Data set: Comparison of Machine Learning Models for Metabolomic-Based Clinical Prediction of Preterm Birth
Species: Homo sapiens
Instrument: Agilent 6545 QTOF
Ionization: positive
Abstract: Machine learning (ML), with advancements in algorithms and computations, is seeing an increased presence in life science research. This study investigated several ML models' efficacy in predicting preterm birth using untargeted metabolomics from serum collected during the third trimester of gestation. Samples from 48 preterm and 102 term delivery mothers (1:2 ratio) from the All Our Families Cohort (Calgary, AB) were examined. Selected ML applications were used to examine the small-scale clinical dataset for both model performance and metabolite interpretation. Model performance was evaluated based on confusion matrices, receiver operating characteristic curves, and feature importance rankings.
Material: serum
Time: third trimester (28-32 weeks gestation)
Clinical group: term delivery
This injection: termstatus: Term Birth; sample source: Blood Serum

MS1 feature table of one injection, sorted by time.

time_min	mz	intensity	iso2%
9.11	556.348	1.2e3	-
9.12	333.166	1.4e3	-
9.13	190.159	5.5e3	-
9.13	274.179	2.8e3	-
9.13	335.218	1.3e3	-
9.13	197.593	8.7e2	-
9.13	307.223	1.7e3	-
9.13	124.087	9.5e2	-
9.14	494.322	3.3e3	-
9.14	500.275	1.5e3	-
9.14	429.790	1.2e3	-
9.14	276.194	1.1e3	-
9.14	841.547	8.7e2	-
9.15	516.304	1.2e3	-
9.15	266.639	1.0e3	-
9.15	540.304	3.6e3	-
9.15	278.638	3.0e3	-
9.15	433.269	8.3e2	-
9.16	303.192	1.9e3	-
9.17	432.268	3.9e3	-
9.18	425.213	4.3e3	-
9.18	335.160	3.9e3	-
9.18	337.197	8.4e2	-
9.18	275.160	8.8e2	-
9.19	425.248	2.5e3	-
9.19	298.624	8.4e2	-
9.19	104.106	1.5e3	-
9.20	299.625	9.8e2	-
9.20	495.189	1.4e3	-
9.20	797.521	1.3e3	-
9.20	534.335	9.9e2	-
9.21	365.171	1.4e3	-
9.21	407.777	1.1e3	-
9.21	470.367	1.1e3	-
9.21	410.757	1.6e3	-
9.21	191.179	1.5e3	-
9.22	242.116	3.8e3	-
9.22	332.278	1.4e3	-
9.22	462.304	1.1e3	-
9.22	489.241	9.5e2	-
